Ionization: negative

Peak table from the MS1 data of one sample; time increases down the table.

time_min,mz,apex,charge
10.86,889.111,2.4e4,1
10.86,1035.365,2.0e4,-
10.86,905.083,1.9e4,1
11.02,677.195,1.6e4,1
11.35,380.157,3.6e4,1
12.59,403.162,1.6e4,-
14.09,629.185,1.4e5,1
14.09,697.174,1.9e4,1
14.29,515.143,1.4e4,1
14.68,403.162,1.2e5,1
14.68,471.150,2.0e4,1
15.11,443.194,1.7e4,1
15.16,341.089,3.0e4,-
15.20,342.088,1.9e4,1
15.51,371.099,1.4e4,1
15.85,399.101,3.3e4,1
15.90,543.195,1.8e4,1
16.45,403.161,6.1e4,1
16.70,443.193,1.3e5,1
16.70,511.181,2.2e4,1
16.81,341.088,1.8e5,1
16.81,561.059,2.7e4,1
16.81,683.185,2.2e4,1
16.81,409.076,1.8e4,1
16.81,455.082,1.8e4,1
16.81,690.200,1.4e4,1
16.90,343.104,2.9e4,1
16.98,477.162,7.8e4,1
16.98,651.128,1.5e4,1
17.02,545.150,1.7e4,1
17.06,515.142,2.6e4,1
17.14,371.099,9.7e4,1
17.14,325.093,2.7e4,1
17.14,545.064,1.9e4,1
17.14,439.087,1.5e4,1
17.17,323.135,1.8e4,1
17.84,593.247,1.5e4,1
17.89,341.088,1.6e4,1
18.02,436.219,2.3e4,1
18.18,457.193,4.5e4,1
18.26,343.104,3.6e4,1
18.38,593.247,2.1e4,1
19.00,401.110,3.1e4,1
19.04,593.247,1.4e4,1
19.24,325.093,4.1e4,1
19.24,393.081,1.8e4,1
19.24,545.064,1.4e4,1
19.28,371.099,3.4e4,1
19.44,341.088,7.3e4,1
19.48,387.166,2.2e5,1
19.48,455.154,3.5e4,1
19.48,775.342,2.9e4,1
19.48,741.263,2.4e4,1
19.48,607.137,2.0e4,1
19.48,729.263,1.8e4,1
19.54,447.152,5.6e4,1
20.01,309.119,4.2e4,1
20.05,353.088,1.3e5,1
20.05,421.076,1.9e4,1
20.05,375.070,1.4e4,-
20.05,707.185,1.4e4,1
20.33,431.120,1.9e4,1
20.55,707.184,1.4e5,1
20.55,729.166,7.1e4,1
20.55,191.056,3.6e4,1
20.55,595.040,2.6e4,1
20.55,702.199,2.5e4,1
20.57,353.088,3.4e5,1
20.57,421.076,6.2e4,1
20.57,375.070,4.0e4,1
20.57,573.058,3.5e4,1
20.57,399.094,2.2e4,1
20.57,176.544,1.6e4,2
20.88,335.135,3.2e4,1
20.88,567.194,3.2e4,1
20.91,325.093,2.3e4,1
20.96,427.183,2.8e4,1
21.26,491.178,2.7e4,1
21.30,387.166,1.2e5,1
21.30,455.154,2.1e4,1
21.70,569.210,1.6e4,1
21.87,431.193,8.9e4,1
21.87,499.181,1.9e4,1
21.87,605.158,1.7e4,1
21.96,759.239,1.8e4,1
21.96,329.088,1.5e4,1
22.05,389.182,2.3e4,1
22.26,355.104,6.9e4,1
22.26,401.110,2.0e4,1
22.34,353.088,1.4e4,1
22.39,385.115,3.4e4,1
22.76,418.209,2.2e4,1
22.85,1146.697,1.7e4,-
23.03,491.142,2.4e4,1
23.25,220.959,1.7e4,-
23.30,1272.593,2.2e4,1
23.66,461.167,1.8e4,1
23.93,1272.592,6.7e4,1
23.98,658.795,1.6e4,2
23.98,439.183,1.5e4,1
24.16,839.229,2.3e4,1
24.53,403.162,4.0e4,1
24.76,839.230,4.0e4,1
25.06,418.209,2.7e4,1
25.11,377.182,2.2e4,1
25.20,693.353,1.7e4,1
25.28,337.094,2.5e4,1
25.42,760.828,4.7e4,2
25.68,760.825,3.9e4,2
25.84,577.252,2.7e4,1
26.10,741.189,2.9e4,1
26.13,1382.589,9.8e4,1
26.13,679.798,5.8e4,2
26.17,1314.592,2.0e5,1
26.17,539.175,1.6e4,1
26.17,1304.557,1.5e4,1
26.20,471.188,4.5e4,1
26.31,693.352,7.9e4,1
26.52,218.962,2.8e4,-
26.57,667.799,7.2e4,2
26.57,1244.598,1.6e4,1
26.61,1290.604,2.4e4,1
26.78,577.252,2.5e4,1
27.26,359.135,2.7e4,1
27.36,348.103,2.5e4,-
27.44,1314.598,8.0e4,1
27.48,679.799,2.9e4,2
27.48,1382.590,2.6e4,1
27.60,577.251,5.2e4,1
27.73,901.341,1.4e4,1
28.14,677.175,1.5e4,1
28.27,597.184,1.0e5,1
28.27,665.172,1.7e4,1
28.46,565.194,1.4e4,1
28.58,609.147,2.1e5,1
28.58,723.141,1.7e4,1
28.69,760.825,1.8e5,2
28.69,794.820,4.7e4,2
28.69,847.809,2.6e4,2
28.69,714.820,1.7e4,2
28.73,218.962,3.2e4,-
28.73,220.959,2.1e4,1
28.89,286.950,1.4e4,-
29.03,1380.573,4.9e4,1
29.03,678.790,2.7e4,2
29.06,1312.574,1.2e5,1
29.25,1332.604,1.3e5,1
29.25,1344.606,8.2e4,1
29.25,1324.098,2.6e4,-
29.25,1330.102,2.0e4,-
29.25,876.333,1.6e4,1
29.28,688.802,5.5e4,2
29.28,471.187,2.2e4,-
29.28,1400.597,1.7e4,-
29.58,677.172,1.4e4,-
29.67,1489.563,1.0e5,-
29.69,1401.578,6.0e4,-
29.69,1404.585,2.2e4,-
29.69,1314.456,1.6e4,-
29.71,657.300,1.8e5,2
29.71,1304.560,7.8e4,1
29.71,1309.579,5.0e4,2
29.71,657.551,3.9e4,-
29.71,1351.096,2.1e4,-
29.71,1437.574,1.8e4,-
29.71,1435.576,1.4e4,2
29.74,1314.590,3.5e6,1
29.74,1315.094,9.4e5,1
29.74,1348.587,1.5e5,2
29.74,1488.560,1.3e5,-
29.74,1490.560,1.2e5,1
29.74,1268.587,8.6e4,1
29.74,438.207,6.4e4,3
29.74,766.779,4.0e4,2
29.74,1350.524,3.8e4,1
29.74,1291.584,2.5e4,2
29.74,1466.651,1.8e4,-
29.74,1379.580,1.7e4,2
29.74,1366.562,1.7e4,-
29.74,1337.260,1.6e4,3
29.74,1344.078,1.6e4,2
29.74,1467.149,1.5e4,-
29.74,1332.554,1.5e4,2
29.76,679.797,3.3e5,2
29.76,656.795,2.4e4,-
29.76,674.783,2.2e4,2
29.76,831.348,1.9e4,2
29.76,1399.561,1.4e4,-
29.79,1402.080,8.6e4,2
29.79,713.791,3.1e4,2
29.79,1444.558,2.8e4,1
29.79,1383.086,2.3e4,-
29.79,1450.575,2.2e4,1
29.81,1382.584,2.7e5,1
29.84,1372.555,2.0e4,1
29.84,768.779,1.4e4,-
30.22,444.236,4.6e4,1
30.22,1112.556,1.7e4,1
30.34,1152.549,2.1e4,1
30.59,1094.544,4.8e4,1
30.90,1094.546,4.4e4,1
31.21,1110.539,6.5e4,1
31.29,839.339,7.1e4,1
31.29,593.153,2.6e4,1
31.67,549.199,1.1e5,1
31.75,837.324,1.8e4,1
31.75,515.121,1.5e4,1
31.93,503.121,2.2e4,1
32.09,565.194,2.7e4,1
32.17,503.178,1.4e5,1
32.17,677.143,2.9e4,1
32.17,571.166,2.8e4,1
32.43,1166.530,1.4e4,1
32.47,1120.526,5.1e4,1
32.47,218.962,3.0e4,-
32.52,952.474,1.6e4,1
32.52,916.497,1.4e4,1
32.55,962.500,1.9e5,1
32.55,1030.492,3.6e4,1
32.55,1136.469,1.9e4,1
32.60,505.137,1.6e4,1
32.77,949.470,2.0e4,1
32.81,1152.548,1.4e5,1
32.81,1220.540,3.5e4,1
32.85,565.158,3.9e4,1
33.15,693.281,6.4e4,1
33.41,1166.527,1.3e5,1
33.41,549.199,2.2e4,1
33.41,1234.519,2.2e4,1
33.64,949.468,2.0e5,1
33.64,1017.459,2.7e4,1
34.06,1387.602,1.6e4,1
34.18,733.322,1.4e4,2
34.26,1391.633,2.0e4,1
34.60,717.309,2.9e4,2
34.64,1389.615,6.3e4,1
34.64,1457.612,2.8e4,1
34.68,1211.573,1.7e4,1
34.76,1345.629,1.6e4,1
34.79,515.120,1.7e5,1
34.79,353.088,1.7e4,1
34.99,1152.551,2.9e4,1
35.22,1094.545,1.5e4,1
36.16,1125.540,3.0e4,1
36.29,691.321,3.0e4,1
36.38,707.296,1.7e4,1
36.60,1144.521,1.6e4,1
36.64,1076.533,6.2e4,1
36.67,867.333,2.4e4,1
36.74,1127.549,1.4e6,1
36.74,1081.545,2.7e5,1
36.74,1195.542,2.3e5,1
36.74,1301.519,1.1e5,1
36.74,586.275,9.9e4,2
36.74,1128.053,9.6e4,1
36.74,1117.523,8.0e4,1
36.74,563.777,7.2e4,2
36.74,1263.531,3.2e4,1
36.74,375.857,2.7e4,3
36.74,1149.534,2.6e4,1
36.74,1257.516,2.4e4,1
36.74,1214.536,2.2e4,2
36.74,673.257,2.0e4,2
36.77,1136.553,9.6e4,1
36.77,1161.546,3.4e4,2
36.77,1161.477,2.3e4,1
36.77,1185.513,1.6e4,1
36.77,1204.543,1.6e4,1
36.77,620.269,1.5e4,2
36.83,1125.538,1.6e4,-
37.09,636.269,1.9e4,1
37.09,220.960,1.9e4,-
37.18,677.285,1.5e5,1
37.18,693.280,2.2e4,1
37.18,675.270,2.1e4,1
37.65,1145.694,3.6e4,1
37.65,1032.543,1.9e4,1
37.68,1078.544,4.6e5,1
37.68,1146.538,1.3e5,1
37.68,1252.517,5.8e4,1
37.68,218.962,3.3e4,-
37.68,1068.518,2.6e4,1
37.68,220.959,2.3e4,-
37.68,539.274,2.3e4,2
37.68,1214.527,1.6e4,1
37.71,946.507,2.4e4,1
37.87,493.230,3.5e4,1
38.00,1150.534,1.5e4,1
38.08,689.306,1.5e4,1
38.13,1180.545,9.7e4,1
38.13,1248.538,1.9e4,1
38.21,965.505,2.1e4,1
38.41,1243.605,1.8e4,1
38.72,863.362,2.4e4,1
38.87,675.270,4.6e4,1
38.87,691.266,1.8e4,1
39.09,777.322,3.0e4,1
39.53,707.297,2.8e4,1
39.62,835.344,1.6e4,1
39.75,687.282,2.2e4,2
40.46,967.518,2.8e4,1
41.74,529.267,3.1e4,1
42.53,805.332,7.5e4,1
42.53,851.337,2.0e4,1
42.61,677.152,1.1e5,1
42.86,1454.611,3.4e4,3
43.98,876.334,1.8e4,-
44.27,348.103,2.8e4,-
44.81,615.267,3.0e4,1
44.85,1009.453,1.5e4,1
46.14,218.962,2.8e4,-
48.52,218.962,2.8e4,-
52.69,660.400,1.5e4,-
52.98,875.330,4.4e4,-
54.85,659.397,4.1e4,-
56.50,269.072,1.6e4,-
56.56,650.136,1.4e4,-
56.58,758.109,1.8e4,-
56.58,603.128,1.7e4,1
56.61,267.066,2.1e6,1
56.61,535.139,1.6e6,1
56.61,252.043,1.7e5,1
56.61,133.533,1.1e5,-
56.61,267.570,8.4e4,1
56.61,335.054,6.9e4,1
56.61,218.962,3.4e4,-
56.61,178.381,3.1e4,3
56.61,581.146,1.6e4,-
56.61,223.040,1.4e4,-
56.64,616.176,6.0e4,1
56.64,649.133,3.5e4,-
56.64,803.213,3.1e4,1
56.64,571.117,3.0e4,1
56.64,1124.199,2.8e4,1
56.64,884.250,1.7e4,1
56.66,487.036,1.4e5,1
56.66,755.109,6.3e4,1
56.66,303.043,2.8e4,-
56.66,902.130,1.9e4,1
56.66,134.035,1.6e4,-
56.69,313.072,7.6e4,1
56.69,490.036,2.1e4,-
56.69,376.177,1.6e4,-
57.93,1145.696,3.0e4,-
59.63,1146.698,2.1e4,1
59.99,220.959,1.7e4,-
61.14,380.977,3.0e4,1
61.14,444.974,1.5e4,1
63.56,474.265,2.1e4,1
65.08,430.975,4.0e4,1
65.08,494.971,1.5e4,1
65.47,595.291,1.5e4,1
66.86,544.268,1.5e4,1
66.89,476.280,1.0e5,1
67.35,782.500,1.9e4,-
67.80,562.317,1.9e4,1
67.92,476.280,4.8e4,1
68.07,802.564,3.6e4,1
68.44,480.972,3.5e4,1
68.44,544.969,1.4e4,-
68.52,714.511,1.8e5,1
68.52,740.527,5.1e4,-
68.52,824.550,2.3e4,-
68.59,220.960,1.7e4,-
69.06,800.549,4.3e4,-
69.06,741.531,2.1e4,1
69.06,716.518,1.6e4,-
69.09,540.333,1.6e4,1
69.20,801.553,2.0e4,-
69.35,265.148,6.5e4,1
70.14,713.544,2.2e4,-
70.25,758.546,1.0e5,1
70.44,712.541,4.9e4,-
70.44,932.512,2.5e4,1
70.47,826.535,1.7e4,-
70.54,498.932,1.5e4,-
71.44,530.969,3.1e4,1
71.55,804.511,2.3e4,-
71.62,452.280,3.5e4,1
71.97,1089.807,1.6e4,-
72.66,1088.804,1.9e4,-
73.24,309.175,3.7e4,1
74.18,580.966,2.8e4,1
74.79,353.201,3.3e4,1
75.61,397.228,2.4e4,1
76.10,441.255,1.7e4,1
76.31,462.912,2.2e4,-
76.31,460.915,1.7e4,-
76.55,941.789,3.6e4,1
76.55,299.202,1.7e4,1
76.55,629.500,1.4e4,1
76.61,293.180,4.3e4,1
76.75,630.964,1.9e4,1
77.12,990.692,2.7e4,1
77.26,712.542,2.8e4,-
77.26,758.548,2.6e4,1
77.29,932.514,1.7e4,-
77.49,1155.556,1.8e4,1
77.56,981.589,1.5e5,1
77.63,1049.578,3.1e4,1
